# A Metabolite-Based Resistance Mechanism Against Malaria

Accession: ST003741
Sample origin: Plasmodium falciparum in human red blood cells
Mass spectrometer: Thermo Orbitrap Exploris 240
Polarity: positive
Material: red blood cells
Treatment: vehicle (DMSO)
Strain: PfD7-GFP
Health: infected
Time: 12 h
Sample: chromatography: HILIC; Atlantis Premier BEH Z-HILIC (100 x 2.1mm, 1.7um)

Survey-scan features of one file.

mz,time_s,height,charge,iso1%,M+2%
428.3725,85,5.0e5,1,24,-
318.1905,85,2.6e5,-,-,-
361.1387,85,2.5e5,-,-,-
287.0802,85,2.1e5,-,-,-
283.1745,85,1.8e5,-,-,-
198.0757,85,1.7e5,-,-,-
253.2634,85,1.2e5,-,-,-
328.2324,85,1.1e5,-,-,-
290.1593,85,6.5e4,-,-,-
170.1172,86,4.5e5,-,-,-
167.1539,86,3.7e5,-,-,-
210.1097,86,3.0e5,-,-,-
188.1277,86,2.7e5,-,-,-
654.1312,86,2.7e5,-,-,-
619.1622,86,2.6e5,1,33,-
261.1304,86,2.0e5,-,-,-
304.1749,86,1.5e5,-,-,-
277.1043,86,1.4e5,-,-,-
214.2525,86,1.1e5,-,-,-
256.1750,87,5.1e5,-,-,-
131.1621,87,4.4e5,-,-,-
284.2061,87,4.3e5,1,16,-
182.1899,87,8.3e4,-,-,-
194.1170,87,7.1e4,-,-,-
217.1042,88,2.2e5,-,-,-
212.1488,88,2.1e5,-,-,-
233.0781,88,1.8e5,-,-,-
284.1869,88,1.7e5,-,-,-
674.1339,88,1.0e5,-,-,-
89.0595,88,7.2e4,-,-,-
133.0857,88,7.1e4,-,-,-
186.9806,88,6.6e4,-,-,-
90.0547,89,2.1e5,-,-,-
662.2374,89,1.1e5,-,-,-
408.3676,89,1.0e5,-,-,-
526.4302,89,9.8e4,-,-,-
496.4198,89,8.3e4,-,-,-
482.4041,90,1.5e5,-,-,-
438.3781,90,1.5e5,-,-,-
384.2948,90,1.2e5,-,-,-
334.3372,90,1.1e5,-,-,-
68.2426,91,5.3e5,-,-,-
228.1954,91,2.8e5,-,-,-
424.3624,91,1.5e5,-,-,-
336.3103,91,1.0e5,-,-,-
128.0703,91,7.4e4,-,-,-
186.2212,92,4.4e5,-,-,-
655.2066,92,3.6e5,1,41,-
661.2331,92,2.9e5,-,-,-
803.2958,92,2.4e5,1,61,-
73.0229,92,1.8e5,-,-,-
154.2958,92,1.7e5,-,-,-
154.0429,92,1.5e5,-,-,-
660.1655,92,1.5e5,-,-,-
452.3936,92,1.3e5,-,-,-
556.4410,92,1.3e5,-,-,-
512.4143,92,1.2e5,-,-,-
64.0156,92,1.2e5,-,-,-
614.4817,92,1.1e5,-,-,-
468.3884,92,1.1e5,-,-,-
570.4562,92,1.1e5,-,-,-
705.2419,92,9.3e4,-,-,-
226.1797,92,6.3e4,-,-,-
617.2043,93,5.5e5,-,-,-
154.0451,93,4.7e5,-,-,-
675.2111,93,3.7e5,1,44,-
632.1691,93,2.5e5,-,-,-
674.2164,93,1.5e5,-,-,-
380.3363,93,1.5e5,-,-,-
144.0652,93,8.3e4,-,-,-
601.1495,93,7.7e4,-,-,-
124.0390,93,7.0e4,-,-,-
151.0961,94,4.6e5,-,-,-
120.0475,94,4.3e5,-,-,-
347.1229,94,3.7e5,-,-,-
379.1493,94,1.5e5,-,-,-
301.9567,94,1.2e5,-,-,-
706.2182,95,3.3e5,-,-,-
68.4634,95,2.5e5,-,-,-
682.1673,95,1.3e5,-,-,-
166.0858,95,7.5e4,-,-,-
309.2265,96,9.1e4,-,-,-
172.1328,97,2.6e5,-,-,-
720.2335,97,1.4e5,-,-,-
633.1754,97,9.9e4,-,-,-
114.0910,97,6.5e4,-,-,-
79.0183,98,2.4e5,-,-,-
146.1536,98,2.0e5,-,-,-
853.2748,98,1.2e5,-,-,-
94.0318,98,9.3e4,-,-,-
131.1176,99,1.1e5,-,-,-
496.4195,99,8.0e4,-,-,-
616.1035,99,6.5e4,-,-,-
139.0499,100,4.0e5,-,-,-
184.9851,100,2.2e5,-,-,-
217.1543,100,1.8e5,-,-,-
334.2217,100,1.4e5,-,-,-
121.0394,100,1.1e5,-,-,-
616.2363,100,9.8e4,-,-,-
617.1450,100,2.2e5,-,-,-
194.1170,100,1.8e5,-,-,-
223.1073,100,1.1e5,-,-,-
420.3310,100,8.0e4,-,-,-
302.2068,100,6.3e4,-,-,-
132.1016,101,3.0e5,-,-,-
188.1641,101,8.8e4,-,-,-
163.0420,102,5.4e5,-,-,-
321.0620,102,1.0e5,-,-,-
343.1175,102,8.8e4,-,-,-
145.0315,102,7.2e4,-,-,-
835.2851,104,3.4e5,1,52,17
102.1274,104,3.0e5,-,-,-
171.1488,104,2.8e5,-,-,-
194.1170,104,1.4e5,-,-,-
63.9975,104,9.8e4,-,-,-
244.1902,104,7.0e4,-,-,-
807.2361,104,6.9e4,-,-,-
683.1694,105,7.3e4,-,-,-
90.0910,106,7.7e4,-,-,-
88.1118,106,7.7e4,-,-,-
350.3258,106,6.8e4,-,-,-
76.0391,107,3.9e5,-,-,-
203.1385,108,1.0e5,-,-,-
168.0601,108,8.4e4,-,-,-
620.1880,109,1.1e5,-,-,-
358.2064,109,8.5e4,-,-,-
212.0720,110,1.7e5,-,-,-
466.3152,110,1.0e5,-,-,-
190.0470,110,8.4e4,-,-,-
85.0758,110,8.1e4,-,-,-
483.3415,110,7.1e4,-,-,-
68.4637,111,3.0e5,-,-,-
781.2381,111,1.3e5,1,49,-
80.0243,111,4.2e5,-,-,-
118.1223,111,7.6e4,-,-,-
298.2734,114,7.1e4,-,-,-
167.1539,114,6.8e4,-,-,-
83.0601,115,2.8e5,-,-,-
617.1520,115,1.7e5,-,-,-
178.0694,115,1.4e5,-,-,-
84.0805,116,1.9e5,-,-,-
159.0471,116,1.5e5,-,-,-
177.0769,117,1.9e5,-,-,-
76.0391,118,3.3e5,-,-,-
791.2417,118,2.5e5,1,51,19
795.2489,118,1.9e5,1,52,-
162.0571,118,1.1e5,-,-,-
87.0260,118,6.9e4,-,-,-
384.2950,119,7.5e4,-,-,-
616.2085,120,3.7e5,-,-,-
195.1223,120,3.6e5,-,-,-
258.1695,120,3.3e5,1,14,-
68.2426,120,1.5e5,-,-,-
251.0770,120,1.3e5,-,-,-
616.2185,121,1.4e5,-,-,-
314.1803,121,9.2e4,-,-,-
266.1382,122,1.2e5,-,-,-
651.1440,123,3.6e5,1,43,-
76.0391,123,3.4e5,-,-,-
160.1077,123,9.3e4,-,-,-
76.0391,125,3.2e5,-,-,-
194.1171,125,1.6e5,-,-,-
353.0470,125,1.2e5,1,23,-
756.1839,125,1.1e5,1,40,-
171.1488,126,2.9e5,-,-,-
97.0758,126,1.4e5,-,-,-
267.1448,126,6.5e4,-,-,-
244.1538,127,1.3e5,-,-,-
707.2209,127,1.1e5,-,-,-
360.3619,128,8.4e4,-,-,-
692.1822,128,7.3e4,-,-,-
246.2059,128,6.2e4,-,-,-
118.0860,129,1.9e5,-,-,-
130.0860,129,1.9e5,-,-,-
653.1393,129,1.3e5,-,-,-
674.1344,129,8.7e4,1,44,-
132.1016,132,2.4e5,-,-,-
136.0615,134,3.0e5,-,-,-
184.9852,134,2.2e5,-,-,-
100.1118,134,1.1e5,-,-,-
785.2491,134,8.5e4,1,58,23
375.3210,134,6.5e4,-,-,-
195.1223,135,3.9e5,-,-,-
114.0659,135,1.8e5,-,-,-
706.1437,136,6.3e4,-,-,-
152.0703,137,2.1e5,1,9,-
194.1171,137,1.6e5,-,-,-
76.0391,138,3.5e5,-,-,-
347.1231,139,1.9e5,1,16,-
90.0547,139,1.8e5,-,-,-
751.2300,139,1.1e5,1,46,-
118.1224,140,3.2e5,-,-,-
377.1449,141,2.3e5,1,18,-
114.0659,141,1.9e5,-,-,-
81.0168,144,2.0e5,-,-,-
75.0996,144,1.0e5,-,-,-
136.0615,145,5.1e5,-,-,-
690.1088,146,8.4e4,-,-,-
190.0893,148,1.7e5,-,-,-
159.0273,148,4.1e5,-,-,-
200.0848,149,1.8e5,1,11,-
138.0425,150,2.8e5,-,-,-
268.1036,151,1.5e5,-,-,-
246.2060,151,7.3e4,-,-,-
99.0914,151,6.6e4,-,-,-
168.0652,152,3.3e5,-,-,-
616.2180,152,1.0e5,-,-,-
134.1173,154,4.2e5,-,-,-
616.2085,154,2.1e5,-,-,-
755.2222,154,6.5e4,-,-,-
76.0391,155,3.2e5,-,-,-
253.2634,155,8.6e4,-,-,-
182.1033,156,4.2e5,-,-,-
258.9525,156,9.7e4,-,-,-
751.2217,156,8.5e4,-,-,-
83.0602,157,3.3e5,1,8,-
274.0872,157,2.9e5,1,7,-
84.0805,157,1.9e5,-,-,-
74.0599,157,7.8e4,-,-,-
251.1385,157,6.2e4,-,-,-
76.0391,158,3.5e5,-,-,-
79.0202,158,1.2e5,-,-,-
137.0533,158,1.1e5,-,-,-
137.0393,158,9.4e4,-,-,-
68.4637,158,9.0e4,-,-,-
83.5798,158,7.8e4,-,-,-
750.2185,159,1.9e5,-,-,-
195.0985,159,1.6e5,1,10,-
274.0811,159,7.8e4,-,-,-
137.0422,160,3.9e5,-,-,-
123.0550,160,2.1e5,-,-,-
307.1218,160,2.0e5,-,-,-
139.0497,160,1.5e5,-,-,-
137.0514,160,1.4e5,-,-,-
137.0492,160,3.4e5,-,-,-
137.0503,160,1.9e5,-,-,-
90.0547,161,2.0e5,-,-,-
137.9872,161,7.6e4,-,-,-
76.0391,162,3.8e5,-,-,-
132.1016,162,2.6e5,-,-,-
158.1536,162,1.5e5,-,-,-
194.1172,162,1.1e5,-,-,-
118.0609,162,6.2e4,-,-,-
182.1033,163,3.5e5,1,10,-
680.4782,163,1.3e5,-,-,-
337.1323,164,1.7e5,1,20,-
94.0649,167,1.2e5,-,-,-
226.1005,167,1.2e5,-,-,-
276.1008,167,1.2e5,-,-,-
663.4518,167,6.4e4,1,48,-
681.4815,167,6.2e4,-,-,-
68.5758,168,4.4e5,-,-,-
194.1171,168,1.1e5,-,-,-
728.1888,169,4.9e5,1,44,10
84.0805,169,1.9e5,-,-,-
744.1632,169,1.1e5,1,60,-
166.0720,169,1.1e5,-,-,-
653.1397,170,1.4e5,1,41,-
124.0390,171,1.9e5,-,-,-
676.2070,171,1.3e5,1,39,-
292.1320,171,6.6e4,-,-,-
171.1488,172,2.6e5,-,-,-
184.9852,172,2.0e5,-,-,-
130.1588,172,2.1e5,1,11,-
652.1478,172,1.7e5,-,-,-
669.1783,174,1.2e5,1,50,36
674.1341,174,1.0e5,1,44,28
690.1083,174,1.0e5,1,42,41
651.1443,175,4.3e5,-,-,-
163.1227,175,9.3e4,-,-,-
123.0550,178,2.4e5,-,-,-
200.0848,178,2.1e5,1,10,-
61.0476,178,1.8e5,-,-,-
194.1171,178,1.4e5,-,-,-
167.0924,178,9.8e4,-,-,-
700.1367,179,2.3e5,-,-,-
172.1329,180,2.4e5,-,-,-
104.0704,180,6.8e4,-,-,-
708.2417,180,6.3e4,-,-,-
684.1629,182,5.4e5,1,39,10
184.9852,182,2.2e5,-,-,-
247.1352,182,6.6e4,-,-,-
269.1256,183,1.0e5,-,-,-
862.3116,184,1.2e5,1,64,21
285.0994,184,7.5e4,-,-,-
248.1411,184,6.7e4,-,-,-
194.1172,185,1.2e5,-,-,-
701.1402,185,9.0e4,1,26,-
85.0758,185,6.7e4,-,-,-
245.1280,185,6.6e4,-,-,-
305.1967,185,7.3e4,-,-,-
171.1489,187,2.7e5,-,-,-
76.0391,188,3.2e5,-,-,-
276.1800,188,1.1e5,-,-,-
706.2185,189,1.7e5,-,-,-
707.2389,191,1.4e5,-,-,-
194.1172,192,1.5e5,-,-,-
195.1224,193,3.9e5,-,-,-
707.2211,195,6.4e4,-,-,-
130.1588,197,1.8e5,-,-,-
375.3212,197,8.0e4,-,-,-
60.0806,198,1.6e5,-,-,-
194.1172,198,1.3e5,-,-,-
114.0660,199,4.7e5,1,5,-
132.1017,199,2.1e5,-,-,-
616.2045,202,9.1e4,-,-,-
84.0806,204,1.9e5,-,-,-
130.1588,205,1.9e5,-,-,-
194.1173,205,1.4e5,-,-,-
374.3008,205,7.6e4,1,24,-
148.1137,208,2.4e5,-,-,-
190.1071,209,2.9e5,1,11,-
148.1137,212,3.3e5,-,-,-
61.0476,214,1.5e5,-,-,-
104.0920,214,8.6e4,-,-,-
83.0602,215,2.2e5,-,-,-
148.1137,216,3.5e5,-,-,-
106.1134,216,9.0e4,-,-,-
231.1700,217,1.9e5,-,-,-
104.1101,218,4.6e5,-,-,-
76.0392,218,3.0e5,-,-,-
104.0931,218,1.0e5,-,-,-
104.1154,219,8.1e4,-,-,-
284.2063,220,1.2e5,-,-,-
148.1137,221,3.8e5,-,-,-
83.0602,221,2.5e5,-,-,-
132.1017,221,2.1e5,-,-,-
207.2065,222,6.2e4,-,-,-
104.1015,223,1.3e5,-,-,-
104.1127,223,1.1e5,-,-,-
104.0925,224,1.1e5,-,-,-
104.1224,224,7.1e4,-,-,-
104.1137,225,9.4e4,-,-,-
147.1174,227,1.1e5,-,-,-
194.1172,227,9.4e4,-,-,-
130.0973,227,7.1e4,-,-,-
104.1106,228,1.8e5,-,-,-
160.1329,230,1.1e5,-,-,-
83.0602,231,2.2e5,-,-,-
61.0476,231,1.7e5,-,-,-
68.5758,231,7.5e4,-,-,-
228.2682,231,6.2e4,-,-,-
130.1588,233,1.8e5,-,-,-
214.1435,233,7.9e4,-,-,-
68.4644,237,2.7e5,-,-,-
194.1172,237,1.5e5,-,-,-
132.1017,240,2.2e5,-,-,-
68.5758,240,9.7e4,-,-,-
616.1501,240,6.8e4,-,-,-
130.1588,243,2.2e5,-,-,-
137.0456,244,3.0e5,-,-,-
186.1485,246,2.1e5,-,-,-
616.2041,246,6.8e4,-,-,-
76.0391,249,3.3e5,-,-,-
287.1538,249,7.4e4,-,-,-
206.1205,249,7.0e4,-,-,-
259.1226,249,6.6e4,-,-,-
269.0877,250,2.7e5,1,14,-
83.0602,250,2.6e5,-,-,-
186.1485,250,2.2e5,1,12,-
127.0724,250,1.8e5,-,-,-
291.0696,250,1.2e5,-,-,-
161.1301,250,7.6e4,-,-,-
651.1444,251,5.1e5,1,43,29
137.0456,251,3.9e5,-,-,-
168.0652,251,2.7e5,1,9,-
201.9754,251,1.2e5,-,-,-
112.0503,251,1.2e5,-,-,-
307.0434,251,9.2e4,-,-,-
697.2099,251,7.6e4,1,43,39
374.3007,252,2.1e5,1,17,-
375.3211,252,2.1e5,1,24,8
273.1383,252,1.3e5,-,-,-
101.0595,253,3.0e5,1,7,-
350.3260,253,6.1e4,1,26,-
76.0755,254,4.6e5,1,4,-
393.3384,254,9.4e4,-,-,-
160.1386,254,7.4e4,-,-,-
195.1224,255,3.9e5,-,-,-
160.1364,255,1.5e5,-,-,-
160.1287,256,1.5e5,-,-,-
194.1172,261,1.5e5,-,-,-
134.0809,264,6.2e4,-,-,-
442.2652,267,7.0e4,-,-,-
194.1172,270,1.5e5,-,-,-
171.1489,271,2.7e5,-,-,-
184.9852,273,2.1e5,-,-,-
684.1630,273,1.4e5,-,-,-
456.2446,273,7.6e4,-,-,-
68.4644,273,2.3e5,-,-,-
365.1272,275,7.3e4,-,-,-
86.0962,276,1.6e5,-,-,-
706.2185,278,1.6e5,1,44,12
192.1227,279,2.2e5,-,-,-
139.1189,279,1.5e5,-,-,-
166.0814,279,1.3e5,-,-,-
173.1094,279,1.2e5,-,-,-
660.2131,280,1.3e5,1,45,-
68.5758,280,8.8e4,-,-,-
246.0903,281,5.3e5,-,-,-
